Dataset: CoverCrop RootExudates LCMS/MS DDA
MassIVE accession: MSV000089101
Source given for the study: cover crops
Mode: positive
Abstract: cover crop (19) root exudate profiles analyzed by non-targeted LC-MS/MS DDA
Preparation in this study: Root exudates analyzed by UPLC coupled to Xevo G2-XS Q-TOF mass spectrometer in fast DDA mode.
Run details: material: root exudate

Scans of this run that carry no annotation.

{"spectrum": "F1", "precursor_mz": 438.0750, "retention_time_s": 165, "data": {"143.010": 7, "156.029": 25, "186.055": 5, "207.017": 4, "237.076": 6, "276.050": 100, "277.055": 13, "277.069": 10, "293.096": 5, "305.047": 7, "395.166": 4}}

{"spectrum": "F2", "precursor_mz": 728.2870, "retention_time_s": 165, "data": {"175.061": 6, "214.144": 27, "232.155": 17, "255.054": 5, "256.064": 5, "332.145": 5, "346.188": 4, "481.193": 5, "563.033": 4, "710.290": 100, "710.341": 6, "711.288": 28, "711.331": 11}}

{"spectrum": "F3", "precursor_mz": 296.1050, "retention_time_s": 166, "data": {"91.060": 11, "105.069": 8, "109.990": 6, "112.078": 8, "117.097": 9, "118.066": 5, "119.051": 5, "121.026": 15, "122.029": 5, "123.097": 5, "132.081": 8, "132.095": 15, "133.047": 7, "134.062": 9, "144.085": 6, "145.059": 5, "149.029": 5, "154.064": 8, "159.094": 8, "161.034": 5, "161.984": 5, "164.093": 100, "165.089": 9, "167.090": 8, "175.084": 10, "179.040": 5, "183.046": 8, "195.076": 5, "198.073": 8, "207.137": 5, "214.114": 10, "214.127": 6, "215.098": 8, "237.049": 6, "250.161": 8, "279.085": 5}}

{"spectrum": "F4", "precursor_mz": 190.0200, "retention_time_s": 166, "data": {"63.028": 7, "89.035": 6, "89.042": 17, "109.086": 5, "115.052": 6, "116.047": 23, "116.053": 15, "117.034": 5, "117.053": 5, "131.062": 5, "144.045": 100, "145.047": 11, "148.059": 8, "173.038": 4}}

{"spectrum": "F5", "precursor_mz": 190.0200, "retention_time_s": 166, "data": {"61.954": 9, "71.928": 4, "84.016": 7, "89.036": 12, "105.075": 6, "105.978": 4, "106.072": 6, "109.076": 10, "115.021": 4, "116.051": 46, "117.054": 6, "117.060": 5, "117.077": 9, "121.972": 5, "122.058": 10, "128.055": 9, "129.071": 6, "132.071": 6, "134.072": 7, "134.096": 4, "144.045": 100, "144.069": 5, "145.042": 5, "145.052": 30, "145.099": 5, "146.055": 6, "146.109": 5, "148.061": 4, "158.039": 5, "173.045": 13, "173.125": 6}}

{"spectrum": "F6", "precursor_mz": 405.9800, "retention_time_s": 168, "data": {"81.056": 31, "84.087": 17, "100.115": 11, "109.030": 14, "126.058": 17, "132.050": 14, "144.068": 23, "153.976": 11, "157.048": 54, "157.935": 22, "161.088": 13, "169.964": 19, "176.074": 24, "183.122": 20, "186.085": 16, "195.986": 21, "196.020": 11, "200.997": 16, "209.096": 15, "214.147": 53, "240.986": 11, "262.143": 15, "263.021": 25, "272.120": 13, "286.160": 16, "287.160": 16, "299.997": 12, "335.980": 12, "346.214": 23, "370.174": 15, "370.191": 25, "371.184": 19, "376.105": 20, "388.152": 25, "388.190": 100, "388.205": 57}}

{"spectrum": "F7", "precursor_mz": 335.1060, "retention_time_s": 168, "data": {"81.035": 34, "85.032": 15, "97.035": 10, "99.036": 7, "99.047": 17, "100.008": 8, "103.043": 48, "109.033": 11, "112.990": 10, "116.112": 7, "119.011": 10, "127.040": 60, "136.062": 100, "137.070": 7, "139.050": 6, "146.088": 6, "154.967": 6, "162.068": 9, "169.069": 6, "177.080": 7, "189.143": 6, "230.045": 8, "235.743": 6, "245.138": 12, "247.060": 10, "253.112": 16, "262.094": 8, "265.191": 8, "272.085": 7, "274.008": 7, "275.988": 6, "281.080": 8, "290.146": 6, "290.213": 6, "295.103": 6, "299.042": 6}}

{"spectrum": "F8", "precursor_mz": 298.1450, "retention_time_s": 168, "data": {"70.071": 6, "100.115": 5, "102.053": 5, "110.062": 6, "113.088": 7, "122.067": 5, "139.052": 5, "143.083": 4, "155.094": 7, "157.083": 6, "167.049": 4, "169.077": 6, "187.071": 100, "187.082": 28, "188.072": 9, "188.083": 5, "199.072": 5, "209.068": 6, "217.113": 4}}

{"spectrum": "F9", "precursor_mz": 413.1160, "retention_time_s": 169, "data": {"120.065": 6, "136.064": 100, "162.042": 73, "281.099": 27}}

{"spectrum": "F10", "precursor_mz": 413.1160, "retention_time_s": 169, "data": {"70.071": 5, "120.065": 13, "136.062": 85, "162.042": 100, "281.101": 27}}

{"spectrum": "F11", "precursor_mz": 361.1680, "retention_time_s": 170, "data": {"70.072": 4, "96.053": 6, "97.049": 6, "98.064": 6, "101.081": 8, "112.124": 5, "116.071": 11, "117.075": 4, "131.063": 8, "142.068": 7, "164.116": 5, "166.119": 10, "166.132": 11, "168.095": 4, "182.061": 5, "182.124": 7, "184.098": 6, "185.103": 7, "200.127": 100, "200.136": 40, "201.134": 10, "221.178": 7, "243.075": 6, "258.178": 4, "280.092": 5, "283.070": 8, "290.035": 5, "297.135": 5, "303.054": 4, "307.157": 12, "307.169": 8, "325.188": 6, "337.055": 5, "343.209": 5, "344.083": 5, "344.115": 5}}

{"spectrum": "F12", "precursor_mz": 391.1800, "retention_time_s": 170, "data": {"70.064": 11, "126.135": 10, "146.071": 9, "152.113": 12, "153.041": 9, "164.114": 10, "175.049": 18, "178.121": 12, "192.074": 10, "194.095": 16, "194.123": 13, "206.098": 9, "207.112": 10, "210.006": 15, "212.131": 18, "222.149": 9, "226.037": 13, "229.154": 16, "230.143": 48, "231.145": 21, "237.094": 12, "242.113": 16, "247.082": 9, "248.130": 9, "253.098": 16, "257.039": 15, "280.036": 9, "291.055": 10, "300.109": 15, "307.162": 100, "308.160": 27, "319.114": 12, "319.171": 10, "330.095": 12, "338.126": 17, "355.189": 33}}

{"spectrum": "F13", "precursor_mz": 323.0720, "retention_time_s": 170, "data": {"100.073": 7, "100.994": 45, "103.057": 6, "116.073": 6, "123.044": 10, "124.997": 19, "130.059": 7, "134.103": 8, "145.018": 71, "159.031": 6, "165.103": 11, "167.078": 6, "168.104": 12, "180.024": 6, "180.031": 8, "187.040": 6, "189.041": 86, "189.054": 29, "190.053": 6, "207.032": 6, "208.175": 6, "215.068": 6, "215.079": 10, "216.102": 6, "223.037": 6, "233.071": 100, "233.089": 16, "234.078": 7, "250.059": 8, "252.132": 15, "259.116": 8, "277.094": 33, "277.110": 15, "278.101": 16, "282.925": 8, "310.367": 9}}

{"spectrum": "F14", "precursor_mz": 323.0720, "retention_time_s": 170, "data": {"96.049": 4, "100.991": 12, "128.111": 6, "137.071": 5, "143.095": 5, "145.018": 64, "146.020": 5, "146.040": 5, "151.050": 6, "174.064": 6, "189.044": 90, "192.124": 5, "215.058": 5, "220.008": 4, "231.055": 5, "233.071": 100, "234.081": 4, "241.040": 6, "242.063": 5, "242.148": 7, "272.177": 4, "277.099": 28, "282.101": 5, "287.113": 6, "306.210": 5}}

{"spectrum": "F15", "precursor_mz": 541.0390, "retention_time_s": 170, "data": {"102.006": 24, "129.066": 19, "130.045": 16, "130.051": 18, "132.911": 21, "136.030": 21, "140.050": 19, "168.053": 16, "187.111": 27, "193.106": 50, "217.051": 19, "230.153": 19, "267.068": 17, "270.009": 20, "277.162": 20, "286.061": 19, "289.067": 83, "295.102": 27, "335.077": 21, "338.935": 19, "341.112": 17, "365.213": 17, "369.025": 45, "377.025": 39, "377.142": 19, "385.149": 27, "396.065": 20, "421.045": 29, "426.056": 19, "443.701": 21, "456.118": 17, "465.660": 28, "497.070": 100, "498.074": 18, "506.086": 24, "506.145": 34}}

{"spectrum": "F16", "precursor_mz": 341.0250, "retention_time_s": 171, "data": {"124.047": 5, "134.053": 5, "162.012": 11, "171.086": 5, "180.022": 100, "181.028": 16, "267.079": 4, "295.093": 5}}

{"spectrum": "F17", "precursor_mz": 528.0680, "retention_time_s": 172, "data": {"102.054": 12, "103.060": 12, "114.103": 12, "140.065": 12, "235.111": 32, "238.108": 16, "268.029": 18, "279.890": 21, "292.015": 15, "300.107": 13, "302.070": 12, "327.165": 20, "335.101": 12, "335.999": 12, "339.017": 17, "367.031": 23, "371.133": 29, "382.009": 13, "386.996": 18, "389.135": 15, "389.971": 13, "397.145": 17, "405.131": 13, "407.048": 14, "408.029": 23, "409.019": 46, "412.069": 16, "413.056": 100, "413.076": 36, "414.063": 26, "427.031": 32, "445.171": 12, "465.064": 14, "468.052": 41, "471.436": 13, "510.219": 17}}

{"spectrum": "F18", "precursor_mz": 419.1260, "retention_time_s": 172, "data": {"275.112": 28, "357.154": 100, "358.163": 19, "359.133": 24, "401.144": 8}}

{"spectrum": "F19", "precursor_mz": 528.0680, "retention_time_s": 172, "data": {"113.061": 10, "141.109": 6, "162.077": 10, "182.100": 7, "280.952": 7, "319.092": 6, "323.141": 9, "339.148": 10, "349.039": 10, "363.022": 13, "366.043": 14, "367.054": 9, "391.042": 6, "395.149": 6, "407.086": 6, "408.027": 25, "409.023": 22, "410.062": 7, "412.048": 13, "412.062": 56, "413.044": 8, "413.068": 100, "414.048": 9, "414.078": 13, "418.142": 7, "436.082": 17, "438.112": 9, "449.211": 7, "469.037": 16, "481.046": 8, "485.279": 7, "490.123": 7, "493.115": 6, "510.094": 18, "511.247": 8, "514.282": 13}}

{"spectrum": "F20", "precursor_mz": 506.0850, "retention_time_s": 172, "data": {"70.034": 21, "134.050": 51, "135.058": 15, "182.022": 100, "183.012": 17, "183.022": 50, "210.010": 34, "210.019": 31, "211.014": 30, "211.021": 40, "224.023": 52, "224.032": 35, "225.026": 22, "225.035": 33, "228.033": 22, "251.025": 17, "252.020": 44, "252.036": 31, "253.031": 74, "253.045": 20, "254.027": 16, "272.011": 20, "277.025": 18, "291.051": 21, "297.048": 37, "298.047": 53, "326.045": 49, "340.058": 17, "343.045": 16, "343.059": 21, "344.044": 19, "363.962": 16, "367.067": 19, "386.068": 19, "387.075": 20, "498.795": 16}}

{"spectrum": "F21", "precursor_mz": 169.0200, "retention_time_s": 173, "data": {"65.037": 5, "65.046": 6, "80.025": 4, "93.036": 19, "95.055": 6, "105.034": 7, "108.021": 72, "108.028": 16, "109.025": 4, "115.054": 13, "136.016": 32, "140.056": 6, "142.066": 6, "151.040": 100}}

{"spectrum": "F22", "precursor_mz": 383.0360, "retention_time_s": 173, "data": {"140.094": 4, "194.037": 11, "204.025": 7, "222.031": 100, "222.043": 22, "222.108": 4, "250.032": 7}}

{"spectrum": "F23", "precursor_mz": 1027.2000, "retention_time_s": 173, "data": {"525.091": 100, "526.079": 10, "527.114": 5}}

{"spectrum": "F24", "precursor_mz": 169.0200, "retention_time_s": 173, "data": {"65.038": 6, "80.022": 4, "80.029": 11, "93.024": 4, "93.029": 5, "93.035": 5, "95.047": 5, "101.044": 7, "105.044": 4, "108.020": 100, "109.021": 5, "109.027": 5, "115.055": 20, "121.030": 14, "123.044": 5, "123.052": 4, "136.016": 22, "142.069": 5, "151.038": 67, "151.049": 11}}

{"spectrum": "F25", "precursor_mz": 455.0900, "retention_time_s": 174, "data": {"128.065": 12, "136.079": 5, "140.080": 14, "143.082": 6, "149.019": 5, "149.025": 8, "185.045": 19, "191.052": 5, "194.018": 6, "202.057": 5, "202.067": 6, "204.984": 11, "206.127": 11, "212.114": 9, "213.010": 7, "218.094": 7, "267.103": 7, "274.129": 6, "289.062": 9, "290.033": 6, "294.202": 10, "303.095": 7, "311.069": 10, "312.099": 5, "326.173": 7, "329.088": 100, "353.089": 7, "364.006": 6, "369.014": 5, "369.110": 9, "393.053": 6, "393.112": 15, "395.102": 8, "396.100": 11, "402.067": 9, "411.120": 7}}

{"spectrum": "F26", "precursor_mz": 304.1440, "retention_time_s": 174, "data": {"73.944": 9, "83.082": 8, "85.030": 11, "98.063": 13, "104.057": 12, "108.043": 14, "109.030": 8, "112.113": 12, "126.056": 100, "127.060": 8, "144.066": 11, "144.072": 8, "149.032": 10, "154.042": 8, "155.065": 12, "163.135": 12, "168.066": 10, "173.073": 10, "182.965": 15, "200.074": 8, "204.083": 9, "204.094": 13, "204.976": 8, "207.110": 8, "208.133": 21, "226.145": 16, "245.123": 12, "258.154": 11, "259.084": 8, "268.151": 12, "269.099": 8, "269.160": 12, "286.165": 31, "286.183": 22, "287.160": 22, "288.093": 11}}

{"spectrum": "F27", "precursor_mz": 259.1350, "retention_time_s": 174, "data": {"83.053": 4, "83.088": 6, "96.076": 7, "96.085": 7, "111.050": 8, "114.092": 100, "114.099": 34, "115.090": 5, "115.098": 5, "132.969": 5, "132.975": 8, "136.929": 5, "157.095": 4, "158.099": 4, "162.032": 6, "162.100": 7, "174.002": 6, "178.123": 8, "188.048": 7, "193.083": 4, "198.052": 5, "214.022": 5, "214.143": 6, "242.120": 5, "245.072": 12}}

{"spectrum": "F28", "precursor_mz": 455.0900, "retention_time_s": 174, "data": {"133.099": 10, "149.019": 54, "150.019": 12, "185.042": 13, "202.080": 12, "213.006": 85, "214.007": 11, "247.020": 13, "258.147": 10, "267.078": 17, "269.084": 11, "271.048": 21, "286.120": 9, "289.064": 12, "311.077": 29, "321.081": 10, "322.136": 10, "328.095": 16, "329.087": 100, "330.072": 10, "330.098": 19, "347.063": 11, "353.083": 14, "366.182": 13, "375.258": 9, "392.190": 11, "393.104": 27, "393.122": 16, "393.132": 11, "394.123": 13, "395.100": 96, "411.109": 10, "412.144": 13, "437.213": 20, "437.282": 11, "438.133": 12}}

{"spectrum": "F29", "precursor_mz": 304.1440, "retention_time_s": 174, "data": {"69.042": 12, "80.057": 14, "86.097": 13, "97.027": 12, "108.043": 26, "109.033": 14, "112.116": 14, "114.054": 11, "115.043": 19, "119.073": 37, "126.055": 100, "127.054": 14, "140.033": 15, "144.068": 28, "145.080": 11, "147.117": 11, "150.976": 19, "156.069": 11, "160.074": 10, "160.083": 10, "171.027": 12, "202.082": 16, "204.092": 12, "206.093": 11, "208.137": 22, "209.144": 13, "223.111": 20, "240.121": 13, "243.126": 12, "245.164": 10, "246.066": 12, "268.035": 26, "268.158": 18, "268.177": 10, "286.169": 29, "304.148": 10}}

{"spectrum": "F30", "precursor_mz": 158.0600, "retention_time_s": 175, "data": {"115.055": 61, "115.064": 25, "116.049": 7, "116.062": 7, "117.063": 7, "128.052": 4, "128.059": 4, "130.063": 7, "130.076": 6, "140.045": 5, "141.070": 4, "142.062": 6, "143.074": 100, "143.080": 31, "144.075": 9, "144.081": 4}}

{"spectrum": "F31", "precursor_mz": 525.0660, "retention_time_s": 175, "data": {"156.038": 6, "259.248": 5, "288.157": 6, "363.041": 6, "392.045": 8, "392.060": 7, "410.065": 100, "411.061": 10, "436.093": 5}}

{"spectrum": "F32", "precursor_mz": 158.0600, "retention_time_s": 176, "data": {"63.025": 5, "91.057": 10, "113.044": 5, "115.054": 49, "115.062": 14, "116.056": 17, "130.062": 11, "140.043": 7, "140.055": 6, "140.063": 5, "142.066": 24, "143.072": 100, "144.075": 13, "156.085": 6}}

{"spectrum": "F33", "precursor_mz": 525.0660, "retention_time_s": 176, "data": {"214.112": 6, "248.010": 6, "340.954": 4, "350.998": 5, "363.029": 11, "363.040": 9, "383.975": 5, "384.671": 5, "392.059": 12, "393.061": 14, "400.265": 9, "405.049": 13, "410.062": 100, "410.077": 35, "411.054": 9, "411.070": 7, "427.192": 5, "444.052": 9, "445.004": 4, "447.241": 4, "507.069": 11}}

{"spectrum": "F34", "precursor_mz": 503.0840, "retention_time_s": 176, "data": {"70.028": 9, "88.039": 9, "134.045": 29, "162.020": 5, "180.023": 100, "208.015": 38, "208.023": 10, "209.028": 5, "222.034": 36, "226.027": 9, "226.040": 5, "246.030": 5, "246.038": 11, "250.025": 36, "250.037": 9, "251.038": 10, "260.043": 5, "288.045": 4, "295.044": 17, "295.055": 8, "323.039": 16, "341.045": 18, "341.058": 48, "342.045": 5, "365.051": 5, "405.150": 6, "421.105": 11}}

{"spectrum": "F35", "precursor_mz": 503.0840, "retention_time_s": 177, "data": {"88.039": 6, "134.048": 33, "179.058": 5, "180.023": 58, "182.013": 5, "200.096": 5, "201.141": 5, "208.016": 61, "222.033": 100, "226.026": 19, "226.111": 4, "246.038": 8, "250.028": 39, "251.037": 11, "277.040": 7, "288.041": 8, "288.097": 4, "295.052": 18, "301.132": 4, "319.043": 5, "323.043": 20, "324.071": 11, "337.046": 5, "337.058": 12, "341.051": 36, "341.068": 18, "341.114": 4, "342.058": 5, "343.053": 5, "355.076": 5, "384.063": 6, "407.075": 5, "468.286": 4, "486.085": 4}}

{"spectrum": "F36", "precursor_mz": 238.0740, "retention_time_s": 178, "data": {"66.034": 6, "86.004": 9, "95.055": 17, "95.064": 7, "95.085": 6, "98.971": 25, "98.977": 100, "98.983": 36, "99.027": 6, "103.055": 7, "105.075": 8, "106.066": 12, "110.085": 7, "111.013": 11, "112.040": 7, "120.079": 7, "120.084": 9, "128.086": 13, "130.069": 8, "131.053": 7, "137.036": 8, "137.069": 8, "137.090": 7, "138.956": 9, "139.042": 7, "139.080": 7, "139.087": 22, "140.984": 12, "146.037": 52, "150.022": 11, "158.995": 14, "174.015": 9, "174.128": 15, "178.041": 8, "192.071": 13, "221.130": 7}}

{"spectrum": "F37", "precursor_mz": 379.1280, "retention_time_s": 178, "data": {"70.066": 12, "81.032": 33, "81.037": 15, "85.029": 36, "86.035": 14, "97.028": 18, "97.032": 31, "98.031": 10, "99.047": 17, "101.058": 29, "103.033": 11, "103.040": 33, "109.027": 19, "127.039": 100, "127.048": 69, "134.081": 13, "144.086": 11, "171.145": 14, "173.008": 19, "187.062": 12, "190.131": 11, "204.083": 16, "216.081": 16, "216.088": 57, "216.098": 30, "218.146": 12, "221.140": 11, "230.057": 18, "240.087": 50, "242.105": 11, "246.106": 23, "268.089": 10, "280.135": 14, "286.096": 77, "286.106": 26, "315.122": 10}}

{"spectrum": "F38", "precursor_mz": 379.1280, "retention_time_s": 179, "data": {"81.037": 13, "85.032": 22, "97.027": 23, "101.059": 11, "103.039": 24, "109.032": 16, "112.120": 9, "120.041": 9, "120.086": 13, "127.036": 48, "127.042": 86, "136.051": 10, "145.054": 11, "170.066": 14, "199.089": 10, "216.088": 100, "219.068": 9, "224.997": 9, "237.095": 10, "238.012": 10, "239.138": 9, "242.106": 16, "258.102": 13, "266.190": 12, "269.051": 10, "276.085": 11, "277.111": 11, "286.097": 41, "286.105": 14, "298.114": 11, "298.125": 10, "301.132": 9, "308.982": 11, "320.143": 14, "321.149": 15, "361.215": 15}}

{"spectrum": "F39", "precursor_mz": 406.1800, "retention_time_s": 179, "data": {"108.044": 7, "126.054": 18, "144.072": 6, "208.133": 33, "208.143": 13, "226.151": 5, "244.156": 12, "306.130": 4, "308.187": 6, "326.199": 6, "370.185": 42, "371.187": 7, "388.199": 100, "389.199": 12}}

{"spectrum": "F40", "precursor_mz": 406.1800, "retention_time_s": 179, "data": {"108.045": 19, "108.082": 7, "126.055": 8, "126.064": 6, "127.045": 6, "130.062": 4, "144.066": 5, "190.125": 6, "208.133": 32, "209.142": 5, "226.144": 12, "244.151": 9, "244.162": 6, "286.162": 8, "370.188": 66, "371.191": 10, "388.196": 100, "389.206": 25}}
